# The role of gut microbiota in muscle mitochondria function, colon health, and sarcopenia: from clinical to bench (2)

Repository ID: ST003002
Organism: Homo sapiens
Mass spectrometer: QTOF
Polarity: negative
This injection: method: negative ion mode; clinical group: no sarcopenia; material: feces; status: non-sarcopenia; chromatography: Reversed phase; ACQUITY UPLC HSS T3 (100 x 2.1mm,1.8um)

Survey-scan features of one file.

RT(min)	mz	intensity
4.42	323.974	5.4e2
4.42	443.825	4.4e2
4.42	406.206	4.1e2
4.42	315.087	3.7e2
4.42	169.086	3.3e2
4.42	477.241	2.8e2
4.42	173.082	1.0e3
4.42	271.097	5.3e2
4.42	289.165	4.1e2
4.42	271.062	4.0e2
4.42	319.977	2.6e2
4.43	503.192	8.9e2
4.43	129.092	3.6e2
4.44	373.153	1.3e3
4.44	351.191	1.2e3
4.44	136.077	1.0e3
4.44	414.187	9.2e2
4.44	482.286	5.9e2
4.44	375.150	5.8e2
4.44	287.056	5.2e2
4.44	232.058	4.6e2
4.44	359.207	3.5e2
4.44	110.984	2.3e2
4.45	243.124	6.3e2
4.45	289.071	6.0e2
4.45	400.172	5.6e2
4.45	347.243	3.1e2
4.46	387.167	8.7e2
4.46	257.139	4.6e2
4.47	428.166	9.0e2
4.47	257.166	6.5e2
4.47	256.821	3.4e2
4.47	981.016	3.0e2
4.47	275.177	2.7e2
4.47	224.012	9.3e2
4.47	357.137	3.8e2
4.48	381.191	1.3e3
4.48	220.115	1.0e3
4.48	203.129	6.8e2
4.48	444.129	4.5e2
